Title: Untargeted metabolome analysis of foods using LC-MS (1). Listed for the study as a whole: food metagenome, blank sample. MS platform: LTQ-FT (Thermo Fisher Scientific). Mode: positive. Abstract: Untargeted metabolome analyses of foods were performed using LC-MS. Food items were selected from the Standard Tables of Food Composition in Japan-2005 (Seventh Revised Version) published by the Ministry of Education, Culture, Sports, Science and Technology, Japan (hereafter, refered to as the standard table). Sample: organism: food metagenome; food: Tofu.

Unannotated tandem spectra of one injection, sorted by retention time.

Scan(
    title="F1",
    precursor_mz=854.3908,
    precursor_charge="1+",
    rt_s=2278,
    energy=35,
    ms2=[(454.3623, 6), (608.3984, 4), (679.4804, 8), (713.4743, 4), (724.1121, 3), (725.1760, 100), (740.3911, 4), (765.3436, 15), (784.2887, 5), (819.7397, 5), (823.7054, 5), (830.1896, 5), (836.6006, 13)]
)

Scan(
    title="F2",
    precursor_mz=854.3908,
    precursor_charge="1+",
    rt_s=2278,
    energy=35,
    ms2=[(637.5589, 11), (647.7503, 6), (682.3061, 12), (701.5961, 6), (725.2609, 24), (726.2932, 100), (766.3145, 19), (787.6757, 11), (793.4590, 22), (811.4359, 7), (831.0966, 7), (833.7976, 21), (837.2198, 10), (842.8040, 11)]
)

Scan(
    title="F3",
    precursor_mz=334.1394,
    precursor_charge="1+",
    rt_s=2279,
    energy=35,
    ms2=[(188.0887, 35), (189.0044, 40), (204.9914, 69), (205.9673, 100), (317.2355, 9), (318.2903, 5)]
)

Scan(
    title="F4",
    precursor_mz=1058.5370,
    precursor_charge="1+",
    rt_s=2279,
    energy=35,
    ms2=[(289.0509, 60), (751.5991, 28), (785.5911, 12), (845.8027, 47), (936.5891, 30), (967.8375, 29), (993.8523, 30), (997.3485, 68), (1025.3762, 50), (1028.1013, 33), (1036.4287, 48), (1037.1827, 17), (1040.1458, 100), (1041.8459, 51)]
)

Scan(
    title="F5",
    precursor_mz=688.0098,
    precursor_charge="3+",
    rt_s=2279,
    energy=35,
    ms2=[(676.4789, 19), (717.6454, 23), (773.9446, 14), (816.7761, 10), (824.5010, 11), (825.2241, 8), (873.2224, 93), (874.1824, 9), (889.4553, 11), (901.9099, 12), (937.4629, 18), (938.2210, 38), (946.8145, 100), (965.7488, 71)]
)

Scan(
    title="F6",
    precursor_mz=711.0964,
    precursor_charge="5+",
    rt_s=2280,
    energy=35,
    ms2=[(682.1209, 7), (685.2941, 17), (687.3899, 5), (696.7412, 8), (824.0081, 4), (830.8743, 5), (835.2011, 8), (837.6854, 9), (851.9564, 14), (855.8072, 4), (856.4480, 100), (857.1993, 8), (864.1083, 5), (1982.7527, 8)]
)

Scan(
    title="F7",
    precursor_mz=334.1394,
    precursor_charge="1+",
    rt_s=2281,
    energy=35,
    ms2=[(188.0432, 47), (189.0390, 38), (204.9913, 100), (206.0143, 74), (317.1575, 5), (318.1875, 3)]
)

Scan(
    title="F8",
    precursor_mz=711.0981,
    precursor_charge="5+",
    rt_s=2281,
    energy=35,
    ms2=[(685.5773, 12), (696.3987, 8), (809.7429, 7), (817.9703, 4), (824.0198, 6), (835.1981, 5), (837.6245, 10), (851.8674, 10), (855.8016, 4), (856.5093, 100), (863.8591, 4), (870.4151, 6), (1848.0271, 4), (1995.7069, 5)]
)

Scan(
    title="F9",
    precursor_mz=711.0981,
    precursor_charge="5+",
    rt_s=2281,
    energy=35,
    ms2=[(670.3591, 6), (685.4272, 22), (693.1893, 7), (696.4896, 17), (835.3032, 12), (837.4992, 7), (838.2386, 8), (851.6368, 5), (852.4809, 8), (856.3054, 100), (857.0149, 57), (863.7355, 6), (870.1846, 5), (1993.4828, 4)]
)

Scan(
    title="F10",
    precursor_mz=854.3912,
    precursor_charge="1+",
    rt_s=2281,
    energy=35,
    ms2=[(725.4689, 31), (726.1634, 100), (741.4612, 17), (766.2968, 17), (769.3779, 21), (778.9665, 51), (790.3986, 14), (793.7676, 35), (796.9119, 28), (804.2900, 44), (814.5373, 35), (835.6904, 55), (841.5417, 61), (845.7481, 18)]
)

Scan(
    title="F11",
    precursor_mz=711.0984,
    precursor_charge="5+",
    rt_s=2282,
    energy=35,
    ms2=[(685.3524, 19), (691.0738, 8), (692.8575, 5), (696.4077, 6), (702.6480, 5), (823.9462, 5), (835.2475, 10), (842.5732, 6), (851.9586, 9), (856.4622, 100), (864.0928, 6), (1973.8239, 45), (1975.5211, 11), (1978.9200, 7)]
)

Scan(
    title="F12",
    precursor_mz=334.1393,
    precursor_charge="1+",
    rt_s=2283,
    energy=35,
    ms2=[(188.0856, 30), (189.0810, 48), (205.0573, 66), (206.1123, 100), (317.0418, 4), (318.1636, 5)]
)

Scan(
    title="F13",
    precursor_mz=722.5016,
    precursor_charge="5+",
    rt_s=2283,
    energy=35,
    ms2=[(696.7927, 9), (707.9630, 6), (823.9601, 5), (835.0903, 10), (838.4493, 4), (851.7518, 4), (852.3826, 4), (865.9487, 6), (866.6122, 5), (870.7280, 100), (884.3806, 6), (885.2385, 3)]
)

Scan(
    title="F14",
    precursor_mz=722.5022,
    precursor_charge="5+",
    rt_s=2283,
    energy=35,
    ms2=[(696.8818, 21), (702.2936, 5), (704.3831, 5), (707.9264, 9), (713.6174, 4), (830.5397, 3), (835.1625, 12), (838.2812, 5), (847.6089, 4), (851.9823, 11), (856.9730, 5), (866.3326, 12), (870.6326, 100), (884.4240, 8)]
)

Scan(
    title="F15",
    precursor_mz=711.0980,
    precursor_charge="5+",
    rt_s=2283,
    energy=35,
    ms2=[(685.1564, 9), (687.2750, 5), (691.0680, 5), (696.3286, 9), (835.0815, 6), (837.7873, 8), (851.8115, 10), (856.3890, 100), (862.4703, 4), (863.7277, 5), (867.1960, 5), (1931.0719, 6), (1948.5719, 5), (1965.6350, 11)]
)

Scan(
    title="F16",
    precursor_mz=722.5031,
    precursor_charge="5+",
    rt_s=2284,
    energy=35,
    ms2=[(685.5114, 4), (696.8187, 16), (704.4047, 4), (707.8224, 7), (835.0580, 6), (847.6033, 3), (852.0350, 6), (865.7980, 5), (866.5020, 10), (870.7673, 100), (884.4975, 6), (885.1555, 5), (1982.8383, 4)]
)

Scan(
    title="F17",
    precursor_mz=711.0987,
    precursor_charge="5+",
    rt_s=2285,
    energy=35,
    ms2=[(685.3849, 19), (690.9533, 6), (692.8628, 5), (696.4927, 11), (701.8976, 5), (823.9785, 5), (835.2293, 7), (837.4603, 8), (851.9444, 11), (855.9567, 20), (856.5760, 100), (870.4052, 10), (1968.2203, 5), (1994.4240, 5)]
)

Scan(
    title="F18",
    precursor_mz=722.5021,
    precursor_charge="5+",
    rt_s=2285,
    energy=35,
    ms2=[(685.6359, 4), (693.2056, 5), (696.6728, 10), (707.8403, 9), (713.5269, 4), (824.2493, 4), (835.0238, 12), (851.9053, 7), (866.1917, 10), (870.6386, 100), (884.6983, 6), (1979.0043, 6), (1996.8190, 4), (1999.7444, 6)]
)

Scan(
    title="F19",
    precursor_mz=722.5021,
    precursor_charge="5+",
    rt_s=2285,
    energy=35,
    ms2=[(693.5211, 4), (696.7547, 18), (704.5540, 4), (707.8829, 11), (824.0928, 4), (835.2505, 6), (851.8568, 10), (866.1573, 13), (870.0583, 4), (870.8350, 100), (884.4798, 8), (1958.7318, 5), (1974.8909, 4), (1988.6129, 6)]
)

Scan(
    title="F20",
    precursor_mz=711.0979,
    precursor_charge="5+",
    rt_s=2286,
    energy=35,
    ms2=[(685.3674, 12), (687.2995, 4), (690.7984, 6), (696.3237, 13), (699.0357, 6), (834.9534, 7), (837.3122, 4), (838.0678, 5), (851.9097, 15), (856.3657, 100), (864.6163, 4), (870.3997, 5), (1877.9774, 4), (1944.8778, 5)]
)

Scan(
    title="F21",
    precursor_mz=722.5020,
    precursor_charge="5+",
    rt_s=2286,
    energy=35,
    ms2=[(696.7086, 17), (824.1288, 6), (831.1801, 8), (835.2262, 9), (852.0201, 13), (865.9332, 9), (866.6775, 8), (870.6306, 100), (871.4157, 17), (884.3433, 7), (1860.6604, 10), (1882.7484, 23), (1973.9812, 16), (1985.8973, 7)]
)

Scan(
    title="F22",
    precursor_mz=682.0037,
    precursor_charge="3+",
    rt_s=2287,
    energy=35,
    ms2=[(485.5426, 27), (644.2283, 8), (708.6542, 18), (765.0818, 13), (815.7791, 14), (816.7880, 10), (873.1245, 38), (880.2620, 8), (901.6513, 10), (928.7732, 19), (929.5853, 6), (937.8140, 100), (938.6731, 6), (969.6406, 7)]
)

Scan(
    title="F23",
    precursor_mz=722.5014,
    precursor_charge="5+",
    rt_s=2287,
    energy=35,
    ms2=[(696.7626, 11), (699.0055, 4), (702.4210, 5), (704.4023, 3), (707.7465, 9), (710.1756, 4), (835.0479, 10), (851.8388, 7), (865.7004, 4), (866.3478, 13), (870.6227, 100), (884.6020, 7), (1913.6598, 7)]
)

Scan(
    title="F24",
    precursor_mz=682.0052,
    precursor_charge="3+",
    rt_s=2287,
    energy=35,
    ms2=[(485.5443, 29), (708.4034, 12), (764.9228, 9), (815.5789, 16), (873.0462, 21), (873.6572, 9), (901.5847, 12), (928.7991, 24), (937.7997, 100), (969.6368, 7), (1074.6459, 7), (1898.3425, 7), (1977.0338, 11), (1978.5970, 13)]
)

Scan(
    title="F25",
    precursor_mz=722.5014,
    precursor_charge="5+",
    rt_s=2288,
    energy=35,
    ms2=[(696.7392, 13), (698.9429, 6), (702.5079, 4), (704.3909, 5), (707.7770, 9), (713.5632, 3), (835.1658, 10), (851.9592, 10), (866.2050, 14), (869.9348, 3), (870.7632, 100), (885.0847, 4), (1959.3253, 3), (1995.8363, 4)]
)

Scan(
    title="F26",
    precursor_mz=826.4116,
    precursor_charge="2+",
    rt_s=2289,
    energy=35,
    ms2=[(508.2924, 9), (525.3796, 6), (553.4142, 30), (650.3647, 30), (667.2121, 8), (705.1695, 31), (759.4623, 7), (809.6031, 9), (985.5528, 68), (986.6443, 22), (1099.5509, 100), (1100.6465, 27), (1198.8066, 15), (1199.8274, 7)]
)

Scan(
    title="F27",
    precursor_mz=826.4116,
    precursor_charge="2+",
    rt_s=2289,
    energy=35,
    ms2=[(525.2385, 14), (553.2690, 42), (650.3682, 33), (667.3162, 10), (704.9003, 26), (705.5813, 27), (817.2096, 10), (878.3839, 10), (985.5703, 68), (986.5577, 25), (1099.5845, 100), (1100.6514, 72), (1101.5813, 14), (1198.7505, 12)]
)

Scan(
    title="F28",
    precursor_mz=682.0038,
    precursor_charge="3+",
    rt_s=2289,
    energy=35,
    ms2=[(485.5251, 10), (619.5917, 4), (708.4505, 4), (765.1725, 8), (815.4921, 5), (816.2435, 5), (873.2311, 22), (880.7405, 8), (928.5202, 6), (929.3187, 9), (937.8022, 60), (969.6391, 4), (1994.7391, 100), (1998.7468, 8)]
)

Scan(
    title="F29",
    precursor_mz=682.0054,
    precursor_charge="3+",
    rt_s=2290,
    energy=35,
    ms2=[(485.3090, 19), (486.0023, 6), (663.4100, 8), (765.1429, 11), (815.5745, 15), (816.7333, 7), (873.1468, 35), (880.0768, 11), (928.8058, 24), (937.6650, 100), (1074.6387, 7), (1903.2892, 7), (1919.3268, 10), (1963.9490, 13)]
)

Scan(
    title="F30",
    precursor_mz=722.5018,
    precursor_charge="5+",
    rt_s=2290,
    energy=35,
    ms2=[(696.9283, 12), (702.4920, 4), (707.8229, 8), (835.1717, 6), (852.0081, 9), (857.0312, 4), (866.0730, 12), (867.0928, 4), (870.7667, 100), (881.1855, 4), (884.4637, 6), (1951.5149, 5), (1982.2152, 33), (1991.2345, 15)]
)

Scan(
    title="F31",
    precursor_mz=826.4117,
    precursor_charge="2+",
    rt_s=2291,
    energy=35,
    ms2=[(508.4117, 7), (525.2727, 9), (553.3215, 25), (650.4022, 20), (651.3598, 7), (705.1285, 34), (733.6641, 5), (759.4411, 8), (809.3448, 8), (985.5167, 60), (986.6790, 17), (1099.6150, 100), (1100.6637, 29), (1198.6637, 12)]
)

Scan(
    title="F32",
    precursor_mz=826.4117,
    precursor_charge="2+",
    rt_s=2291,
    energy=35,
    ms2=[(508.4422, 7), (553.2972, 23), (554.3973, 7), (650.4090, 35), (651.4514, 9), (705.2060, 36), (809.6378, 9), (985.4759, 58), (986.5950, 34), (987.6301, 8), (1099.5541, 100), (1100.6404, 43), (1101.4363, 13), (1198.6973, 12)]
)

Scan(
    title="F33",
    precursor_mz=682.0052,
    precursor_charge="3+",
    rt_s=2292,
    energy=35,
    ms2=[(485.6422, 21), (644.3561, 9), (765.2415, 13), (873.2446, 30), (880.2823, 13), (928.6054, 9), (929.3349, 10), (937.7641, 100), (1947.3329, 16), (1955.1663, 56), (1957.6195, 67), (1975.9670, 11), (1984.0354, 32), (1997.8600, 32)]
)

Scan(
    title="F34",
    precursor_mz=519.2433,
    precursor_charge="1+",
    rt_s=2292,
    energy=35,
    ms2=[(307.2084, 37), (308.2505, 20), (368.9763, 16), (409.3524, 15), (426.1084, 100), (448.4998, 26), (462.0756, 29), (463.0771, 20), (469.4354, 29), (470.3137, 16), (499.7319, 19), (501.3610, 18), (506.8322, 15), (510.3690, 26)]
)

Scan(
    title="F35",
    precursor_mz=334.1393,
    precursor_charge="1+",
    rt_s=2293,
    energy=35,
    ms2=[(188.0738, 42), (205.0451, 100), (316.1862, 4), (317.0936, 4)]
)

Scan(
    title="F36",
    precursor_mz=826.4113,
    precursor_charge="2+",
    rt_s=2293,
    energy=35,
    ms2=[(508.3378, 7), (525.3080, 7), (553.2424, 31), (650.3063, 22), (704.9213, 23), (705.5688, 13), (759.5047, 8), (809.1188, 10), (985.5230, 72), (986.6606, 21), (1081.6633, 6), (1099.6107, 100), (1100.5935, 31), (1198.6106, 13)]
)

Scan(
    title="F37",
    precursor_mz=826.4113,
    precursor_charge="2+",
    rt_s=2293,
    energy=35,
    ms2=[(508.3668, 10), (525.4503, 13), (553.2988, 37), (554.3109, 12), (649.8443, 11), (650.4910, 16), (705.0571, 48), (985.5146, 67), (986.5795, 25), (1099.5791, 100), (1100.5477, 52), (1101.6605, 11), (1198.5902, 12), (1199.6598, 8)]
)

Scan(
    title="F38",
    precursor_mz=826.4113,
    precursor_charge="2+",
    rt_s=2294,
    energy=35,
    ms2=[(525.3105, 8), (553.3496, 33), (554.3379, 9), (650.3241, 30), (651.3725, 9), (705.1815, 54), (759.4979, 9), (817.7996, 12), (985.5893, 68), (986.5737, 29), (1099.6140, 100), (1100.5901, 48), (1101.6055, 12), (1198.7218, 11)]
)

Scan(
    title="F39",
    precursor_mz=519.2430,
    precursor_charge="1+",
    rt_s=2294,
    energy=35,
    ms2=[(307.2972, 24), (369.3793, 44), (386.9584, 37), (408.2019, 47), (426.1655, 100), (427.1102, 31), (429.4400, 61), (448.4604, 49), (462.4953, 82), (471.3510, 32), (491.2139, 27), (500.0887, 39), (501.2131, 33), (502.5115, 34)]
)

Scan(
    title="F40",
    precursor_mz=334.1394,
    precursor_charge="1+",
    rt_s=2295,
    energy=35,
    ms2=[(187.9998, 44), (205.0904, 100), (316.1388, 3), (317.2357, 4)]
)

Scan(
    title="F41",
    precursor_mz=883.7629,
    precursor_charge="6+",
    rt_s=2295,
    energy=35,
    ms2=[(914.1096, 47), (1010.7280, 17), (1014.0728, 100), (1031.4829, 66), (1033.7678, 17), (1053.7352, 21), (1081.3762, 48), (1082.1761, 15), (1086.0056, 49), (1113.8129, 19), (1142.3090, 73), (1972.6139, 49), (1989.2855, 24), (1998.3954, 23)]
)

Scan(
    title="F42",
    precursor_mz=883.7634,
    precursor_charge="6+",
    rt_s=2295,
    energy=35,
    ms2=[(913.9797, 80), (1010.4807, 26), (1013.9833, 100), (1031.4141, 52), (1081.4501, 48), (1085.8545, 58), (1142.0684, 50), (1930.6707, 47), (1940.4539, 34), (1944.3044, 25), (1969.5725, 26), (1981.4987, 20), (1994.3480, 48), (1995.6637, 20)]
)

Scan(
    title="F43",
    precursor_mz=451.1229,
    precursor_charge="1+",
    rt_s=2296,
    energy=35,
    ms2=[(184.7776, 5), (270.9803, 25), (273.0830, 12), (286.2929, 9), (289.0609, 100), (309.9899, 15), (331.2041, 23), (378.8067, 8), (397.3480, 14), (402.4077, 8), (415.0947, 23), (433.1244, 41), (441.1916, 36)]
)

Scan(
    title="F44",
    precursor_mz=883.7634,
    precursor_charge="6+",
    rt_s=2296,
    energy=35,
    ms2=[(735.4225, 14), (914.0679, 72), (1010.6997, 12), (1014.1542, 100), (1027.9447, 21), (1030.9774, 13), (1031.6180, 53), (1033.4053, 20), (1053.6965, 25), (1081.4238, 33), (1085.7566, 45), (1142.2821, 74), (1945.7885, 13), (1956.5968, 25)]
)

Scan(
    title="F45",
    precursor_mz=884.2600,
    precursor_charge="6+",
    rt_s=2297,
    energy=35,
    ms2=[(735.4232, 11), (913.9795, 72), (1010.6098, 25), (1014.1518, 100), (1027.9496, 20), (1031.4717, 45), (1033.2563, 15), (1053.8046, 31), (1081.6763, 22), (1085.8888, 45), (1142.1543, 54), (1963.3362, 12), (1968.6678, 38), (1994.6398, 14)]
)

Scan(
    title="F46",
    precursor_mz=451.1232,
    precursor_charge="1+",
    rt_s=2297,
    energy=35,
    ms2=[(271.1642, 33), (289.0845, 100), (331.1097, 10), (334.1280, 12), (370.7565, 7), (371.3865, 18), (372.8434, 13), (392.2136, 7), (414.3365, 17), (415.1639, 33), (416.0940, 7), (432.4374, 13), (433.1789, 52), (442.7343, 8)]
)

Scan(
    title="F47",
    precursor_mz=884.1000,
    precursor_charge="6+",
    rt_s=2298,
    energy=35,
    ms2=[(1010.7351, 31), (1014.0323, 69), (1031.3237, 45), (1081.3494, 32), (1085.6185, 40), (1142.0837, 37), (1925.1912, 35), (1933.6940, 100), (1961.9528, 73), (1965.0201, 40), (1974.5237, 30), (1983.2313, 40), (1985.2760, 34), (1987.5980, 64)]
)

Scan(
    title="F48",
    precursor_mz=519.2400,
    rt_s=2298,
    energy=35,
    ms2=[(294.0546, 24), (307.1799, 26), (308.0135, 25), (369.2985, 65), (370.2121, 24), (426.1821, 100), (427.4063, 25), (428.1996, 24), (434.8843, 23), (462.0585, 53), (462.6660, 48), (500.6868, 58), (501.4973, 37), (509.7436, 48)]
)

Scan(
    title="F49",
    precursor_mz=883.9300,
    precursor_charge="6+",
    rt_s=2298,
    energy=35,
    ms2=[(913.9244, 66), (1010.4922, 24), (1013.8925, 100), (1024.4241, 20), (1027.8167, 37), (1031.3259, 71), (1033.2957, 26), (1053.8333, 42), (1081.7527, 45), (1085.7598, 75), (1142.0239, 68), (1142.7776, 25), (1961.4280, 27), (1983.6962, 20)]
)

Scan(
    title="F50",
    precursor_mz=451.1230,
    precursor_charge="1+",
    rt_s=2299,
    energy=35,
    ms2=[(270.9204, 11), (288.9519, 100), (329.2354, 10), (331.0060, 78), (343.0170, 12), (370.0933, 9), (385.8413, 9), (392.1250, 10), (397.1468, 27), (405.2920, 22), (415.1362, 26), (432.1242, 16), (433.0542, 35), (439.7920, 8)]
)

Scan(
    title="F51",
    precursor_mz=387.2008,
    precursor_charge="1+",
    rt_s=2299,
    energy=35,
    ms2=[(136.8776, 4), (165.0374, 5), (207.0403, 100), (224.8396, 70), (283.9984, 6), (301.1291, 4), (314.3179, 5), (321.2103, 4), (332.8887, 11), (337.7433, 11), (344.7891, 8), (346.0581, 13), (368.4033, 18), (369.1980, 66)]
)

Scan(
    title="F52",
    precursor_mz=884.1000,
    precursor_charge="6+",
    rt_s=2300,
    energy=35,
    ms2=[(913.7642, 48), (914.3931, 29), (1010.7149, 34), (1014.1387, 100), (1031.2021, 34), (1033.3049, 34), (1053.7291, 37), (1081.3171, 36), (1086.0205, 58), (1141.9641, 60), (1937.8391, 28), (1951.1202, 42), (1974.1293, 53), (1978.5255, 31)]
)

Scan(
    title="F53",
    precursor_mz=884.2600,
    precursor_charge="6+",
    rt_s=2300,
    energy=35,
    ms2=[(913.9003, 59), (1014.1763, 100), (1031.6221, 55), (1033.8804, 24), (1053.7329, 24), (1081.5118, 39), (1085.9614, 23), (1141.8378, 27), (1142.6200, 52), (1924.1770, 49), (1943.3210, 21), (1965.3636, 89), (1966.9215, 28), (1975.3785, 61)]
)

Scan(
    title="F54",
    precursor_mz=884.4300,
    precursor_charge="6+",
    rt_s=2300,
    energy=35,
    ms2=[(913.9634, 59), (1010.7374, 20), (1013.9865, 100), (1027.9893, 28), (1031.5874, 66), (1033.5010, 20), (1053.7120, 35), (1081.7867, 56), (1086.0841, 41), (1142.2679, 55), (1924.6642, 18), (1932.5568, 80), (1982.7289, 66), (1993.5656, 22)]
)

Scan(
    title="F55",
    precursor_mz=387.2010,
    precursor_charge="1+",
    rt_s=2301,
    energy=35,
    ms2=[(119.1515, 3), (135.0784, 3), (160.8419, 7), (189.1195, 8), (204.9966, 4), (207.0448, 100), (224.9987, 50), (333.2550, 5), (341.2957, 3), (345.9981, 7), (351.2132, 16), (362.9631, 7), (369.3016, 49), (377.8463, 6)]
)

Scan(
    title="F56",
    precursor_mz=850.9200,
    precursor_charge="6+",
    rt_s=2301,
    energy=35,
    ms2=[(901.1750, 13), (953.1201, 14), (1001.4683, 13), (1033.2866, 11), (1034.1808, 16), (1062.3497, 71), (1085.5948, 11), (1090.0670, 62), (1094.3219, 100), (1117.9807, 14), (1122.1375, 19), (1932.6217, 14), (1967.6702, 34), (1998.9479, 25)]
)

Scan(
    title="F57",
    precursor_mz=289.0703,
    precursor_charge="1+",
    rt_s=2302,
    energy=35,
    ms2=[(271.0089, 100)]
)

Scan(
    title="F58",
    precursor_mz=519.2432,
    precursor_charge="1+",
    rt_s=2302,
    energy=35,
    ms2=[(287.0845, 43), (299.3079, 18), (334.3606, 18), (397.1662, 33), (422.8737, 52), (445.1974, 21), (483.8317, 52), (484.4818, 33), (485.3701, 66), (488.2798, 100), (502.2327, 25), (503.0106, 30), (505.7089, 74), (510.8483, 81)]
)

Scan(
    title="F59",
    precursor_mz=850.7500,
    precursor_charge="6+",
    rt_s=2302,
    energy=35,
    ms2=[(1001.1964, 12), (1062.2075, 56), (1090.0532, 64), (1094.3765, 85), (1121.9985, 22), (1126.4375, 13), (1914.3685, 17), (1935.6581, 12), (1946.5917, 25), (1956.6041, 13), (1968.2059, 88), (1982.0880, 15), (1989.2699, 100), (1996.0530, 23)]
)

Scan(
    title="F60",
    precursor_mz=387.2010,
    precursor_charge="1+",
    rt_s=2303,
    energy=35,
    ms2=[(149.1054, 4), (160.9566, 5), (163.1006, 3), (165.0285, 6), (207.0561, 100), (224.2832, 5), (224.9681, 49), (269.0096, 3), (351.3429, 5), (367.6838, 7), (368.4081, 23), (369.0386, 65)]
)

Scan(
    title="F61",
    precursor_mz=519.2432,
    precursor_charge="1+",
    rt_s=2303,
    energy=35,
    ms2=[(390.0383, 46), (410.0038, 66), (415.0921, 93), (438.9451, 37), (456.4654, 58), (473.7792, 94), (477.0833, 37), (479.9191, 40), (484.3466, 43), (491.6835, 51), (501.1747, 54), (502.2266, 100), (503.2701, 87), (508.0900, 43)]
)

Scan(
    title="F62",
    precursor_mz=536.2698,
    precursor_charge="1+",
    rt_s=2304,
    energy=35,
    ms2=[(230.9507, 53), (248.9003, 37), (295.2953, 30), (302.9823, 30), (338.2169, 63), (355.1340, 30), (356.3733, 100), (374.9083, 83), (392.8173, 47), (409.7007, 29), (410.7628, 98), (503.3317, 37), (518.0955, 56), (520.9647, 50)]
)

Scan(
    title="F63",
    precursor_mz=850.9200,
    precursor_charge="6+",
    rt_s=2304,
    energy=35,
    ms2=[(1001.4206, 27), (1034.0942, 42), (1062.2435, 79), (1089.8953, 57), (1090.5657, 36), (1094.2690, 100), (1095.0050, 25), (1122.0422, 42), (1126.4302, 16), (1928.0309, 50), (1941.6617, 66), (1976.3851, 71), (1984.3167, 26), (1992.9919, 29)]
)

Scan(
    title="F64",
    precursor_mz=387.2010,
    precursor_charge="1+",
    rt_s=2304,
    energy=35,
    ms2=[(207.2311, 65), (208.1586, 100), (224.9475, 68), (226.0372, 82), (266.9225, 14), (293.2209, 15), (307.2934, 12), (352.0391, 17), (353.0081, 37), (365.1416, 32), (366.0566, 31), (369.3758, 88), (370.1436, 65), (371.2500, 79)]
)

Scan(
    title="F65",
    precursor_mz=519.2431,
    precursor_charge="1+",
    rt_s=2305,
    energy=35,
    ms2=[(163.0083, 44), (208.1490, 38), (339.3196, 33), (358.2429, 44), (391.2388, 100), (455.0004, 27), (463.1595, 28), (471.2796, 28), (472.4070, 32), (475.2596, 28), (490.6712, 36), (501.1619, 61), (502.2089, 100), (503.0168, 41)]
)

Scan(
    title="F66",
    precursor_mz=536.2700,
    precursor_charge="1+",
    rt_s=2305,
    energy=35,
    ms2=[(231.0693, 24), (248.9615, 8), (334.3709, 26), (374.8250, 16), (411.1259, 15), (421.3133, 13), (423.9204, 37), (447.1990, 9), (480.0644, 14), (488.2517, 22), (499.6017, 9), (504.3289, 15), (514.3359, 23), (518.5128, 100)]
)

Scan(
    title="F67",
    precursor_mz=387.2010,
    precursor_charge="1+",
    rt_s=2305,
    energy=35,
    ms2=[(171.1810, 27), (183.9554, 26), (189.0616, 48), (197.0699, 37), (206.8629, 70), (208.0266, 65), (217.9355, 20), (225.1549, 61), (226.1425, 38), (233.2267, 30), (310.2659, 32), (365.8197, 84), (370.3411, 100), (380.2775, 23)]
)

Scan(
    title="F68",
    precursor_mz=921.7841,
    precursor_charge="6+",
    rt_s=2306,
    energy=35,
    ms2=[(959.3751, 73), (1055.8942, 20), (1059.4609, 100), (1076.3235, 25), (1076.9523, 58), (1078.9803, 35), (1110.6134, 44), (1138.5865, 34), (1142.8698, 50), (1198.7562, 55), (1199.4197, 20), (1966.4387, 24), (1971.1444, 38), (1984.6686, 39)]
)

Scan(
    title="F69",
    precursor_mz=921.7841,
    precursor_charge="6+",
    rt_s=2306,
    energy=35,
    ms2=[(885.1152, 20), (959.5562, 66), (1055.8840, 18), (1059.5259, 100), (1073.5599, 21), (1076.7544, 49), (1078.6819, 21), (1110.5323, 21), (1138.0669, 20), (1138.8177, 29), (1142.5879, 50), (1198.9407, 73), (1941.0118, 24), (1966.3170, 16)]
)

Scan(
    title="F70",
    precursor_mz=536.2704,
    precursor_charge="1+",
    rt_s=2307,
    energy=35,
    ms2=[(231.1848, 22), (355.2261, 12), (393.1887, 22), (407.0521, 14), (410.7420, 100), (415.0492, 12), (422.9153, 19), (428.0748, 11), (438.0580, 52), (456.1600, 17), (499.9708, 14), (507.1017, 24), (518.5717, 35), (527.4243, 16)]
)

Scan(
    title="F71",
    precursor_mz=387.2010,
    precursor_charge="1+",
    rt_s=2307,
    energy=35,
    ms2=[(207.0030, 22), (208.1450, 51), (212.1440, 11), (225.0275, 15), (226.1475, 42), (293.7660, 8), (306.7867, 9), (346.9836, 19), (352.2046, 18), (365.8350, 8), (369.9956, 100), (371.0742, 34), (373.0610, 13), (381.6539, 10)]
)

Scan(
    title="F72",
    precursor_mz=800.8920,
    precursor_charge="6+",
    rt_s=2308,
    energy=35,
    ms2=[(917.7049, 13), (921.3926, 97), (928.0149, 27), (931.5195, 19), (935.2888, 24), (937.0561, 5), (938.7663, 100), (939.8237, 6), (941.0195, 15), (1859.9249, 6), (1939.2913, 11), (1956.7238, 12), (1979.7019, 10), (1985.2234, 9)]
)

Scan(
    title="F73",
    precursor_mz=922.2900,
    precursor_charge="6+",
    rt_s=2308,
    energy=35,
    ms2=[(735.4050, 19), (885.0349, 32), (959.4185, 100), (1055.9882, 23), (1059.4169, 89), (1060.0502, 20), (1073.5312, 23), (1077.0070, 63), (1078.3909, 16), (1079.1373, 18), (1110.8945, 55), (1138.1693, 34), (1142.5354, 40), (1198.8518, 53)]
)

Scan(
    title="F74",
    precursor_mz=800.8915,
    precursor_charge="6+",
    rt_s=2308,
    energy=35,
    ms2=[(904.1003, 4), (917.7202, 6), (921.2688, 54), (921.8693, 26), (924.4819, 5), (928.2202, 23), (931.5471, 20), (935.3625, 14), (938.7681, 100), (940.7681, 21), (1877.1672, 5), (1934.6769, 11), (1938.5232, 5), (1971.2863, 6)]
)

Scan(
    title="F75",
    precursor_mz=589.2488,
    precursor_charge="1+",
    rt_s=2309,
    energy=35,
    ms2=[(319.0410, 61), (393.1291, 16), (411.0697, 15), (438.4556, 4), (439.2500, 12), (453.1660, 10), (456.9421, 36), (507.2850, 6), (512.9775, 9), (525.0451, 5), (543.0167, 100), (550.4103, 6), (553.2255, 5), (570.9556, 8)]
)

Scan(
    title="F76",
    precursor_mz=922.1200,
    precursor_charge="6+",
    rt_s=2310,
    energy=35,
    ms2=[(884.9781, 96), (959.5660, 92), (1055.9091, 27), (1059.5815, 100), (1076.9742, 63), (1078.6775, 32), (1138.3009, 49), (1142.3760, 44), (1199.2139, 28), (1911.1776, 49), (1940.3380, 52), (1961.6740, 84), (1985.7448, 29), (1992.3455, 53)]
)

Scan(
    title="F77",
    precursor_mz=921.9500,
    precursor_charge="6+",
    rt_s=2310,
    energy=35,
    ms2=[(863.6796, 22), (884.9656, 100), (909.4067, 21), (959.5352, 50), (1059.3351, 99), (1076.8297, 72), (1106.2244, 23), (1138.2954, 46), (1142.1705, 20), (1142.8475, 41), (1151.6411, 23), (1198.8146, 63), (1956.7585, 56), (1957.5696, 44)]
)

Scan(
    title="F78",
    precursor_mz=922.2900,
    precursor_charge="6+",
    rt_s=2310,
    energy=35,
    ms2=[(884.9400, 100), (909.7324, 25), (959.4095, 59), (1055.9659, 29), (1059.3112, 75), (1073.2936, 25), (1077.0013, 55), (1081.8147, 24), (1138.3344, 24), (1142.6365, 52), (1198.8889, 54), (1961.1062, 23), (1968.6414, 44), (1972.5968, 22)]
)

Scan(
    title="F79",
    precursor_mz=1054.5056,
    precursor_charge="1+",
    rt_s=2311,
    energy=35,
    ms2=[(529.3412, 9), (683.1545, 8), (785.3317, 6), (810.2910, 11), (913.2939, 24), (946.9535, 40), (977.8190, 39), (981.2800, 9), (992.1433, 26), (994.2876, 22), (1001.2900, 13), (1002.9584, 100), (1015.7926, 45), (1033.6864, 29)]
)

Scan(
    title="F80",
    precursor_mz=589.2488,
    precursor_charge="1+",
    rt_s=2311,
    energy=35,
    ms2=[(300.9641, 13), (309.2195, 5), (319.1648, 72), (381.0834, 8), (393.0316, 14), (411.1367, 22), (439.0339, 10), (453.2386, 15), (457.1169, 9), (507.2820, 7), (512.9359, 8), (542.4966, 20), (543.1213, 100), (570.5533, 6)]
)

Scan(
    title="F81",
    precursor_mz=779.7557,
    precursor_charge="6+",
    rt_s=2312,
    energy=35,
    ms2=[(746.5821, 6), (749.5585, 100), (853.9063, 6), (899.2581, 32), (1952.3749, 5), (1985.7771, 6), (1990.6077, 16), (1994.5291, 12)]
)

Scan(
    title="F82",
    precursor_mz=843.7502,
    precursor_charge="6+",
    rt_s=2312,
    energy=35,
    ms2=[(968.7640, 5), (969.4820, 14), (972.8192, 100), (979.5020, 24), (982.8892, 13), (986.6069, 12), (989.0349, 5), (990.2086, 70), (991.4969, 4), (992.3917, 10), (1176.8130, 4), (1962.2535, 29), (1980.2382, 5), (1999.7096, 45)]
)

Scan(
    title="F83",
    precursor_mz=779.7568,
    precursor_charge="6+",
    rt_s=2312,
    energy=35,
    ms2=[(747.4210, 4), (749.5782, 100), (750.8281, 4), (899.2156, 29), (1854.9191, 4), (1891.3401, 6), (1930.6171, 7), (1957.9069, 4), (1962.4569, 12), (1983.9869, 15), (1988.8531, 21), (1990.0580, 37), (1991.3196, 4), (1999.5066, 14)]
)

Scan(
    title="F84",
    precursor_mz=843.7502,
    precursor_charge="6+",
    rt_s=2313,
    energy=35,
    ms2=[(969.0318, 10), (972.3754, 18), (972.9976, 100), (979.5545, 15), (983.2249, 22), (986.7593, 18), (989.7969, 30), (990.4429, 63), (991.8961, 13), (1900.4552, 11), (1937.6866, 10), (1959.5863, 12), (1980.2374, 6), (1990.6385, 9)]
)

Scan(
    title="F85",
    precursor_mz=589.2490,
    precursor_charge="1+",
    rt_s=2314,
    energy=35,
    ms2=[(252.9471, 9), (319.0804, 81), (393.2334, 10), (410.9650, 22), (438.8941, 10), (453.1547, 32), (457.0898, 26), (525.1539, 14), (543.1281, 100), (550.4553, 16), (566.4711, 21), (570.1228, 8), (570.9857, 28), (578.7949, 16)]
)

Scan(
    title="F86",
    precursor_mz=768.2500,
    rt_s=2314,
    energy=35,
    ms2=[(485.4654, 3), (734.4601, 10), (737.6496, 100)]
)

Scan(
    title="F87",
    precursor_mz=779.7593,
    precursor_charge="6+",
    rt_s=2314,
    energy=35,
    ms2=[(746.8449, 5), (749.5737, 100), (899.2032, 32), (1969.1686, 5), (1988.1373, 4), (1997.2548, 8)]
)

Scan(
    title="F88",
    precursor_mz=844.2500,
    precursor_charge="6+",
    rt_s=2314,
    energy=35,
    ms2=[(969.1663, 23), (972.8417, 84), (976.1590, 7), (979.6416, 30), (982.9240, 10), (986.7166, 13), (988.8984, 9), (990.2397, 100), (991.8769, 13), (1898.9762, 13), (1931.0416, 11), (1965.9852, 20), (1966.8671, 10), (1971.0198, 30)]
)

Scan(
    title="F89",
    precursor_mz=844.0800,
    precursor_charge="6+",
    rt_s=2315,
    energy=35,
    ms2=[(969.1623, 29), (972.8281, 80), (974.4578, 6), (979.4905, 19), (983.0650, 13), (986.7690, 19), (990.1675, 100), (992.1152, 31), (1922.9358, 7), (1960.5442, 6), (1972.1212, 5), (1977.8241, 7), (1984.1483, 9), (1996.0631, 6)]
)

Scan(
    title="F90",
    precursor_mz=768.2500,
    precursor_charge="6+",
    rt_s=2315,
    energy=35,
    ms2=[(734.8794, 7), (737.7252, 100), (738.8752, 3), (884.9702, 29), (1973.2543, 3), (1982.5094, 3), (1983.1827, 4), (1985.5652, 15), (1996.2870, 19)]
)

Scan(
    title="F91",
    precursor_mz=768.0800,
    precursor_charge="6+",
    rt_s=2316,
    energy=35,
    ms2=[(734.7973, 7), (737.6548, 100), (839.6203, 3), (863.6474, 3), (884.8842, 36), (1942.2133, 4), (1989.5787, 3)]
)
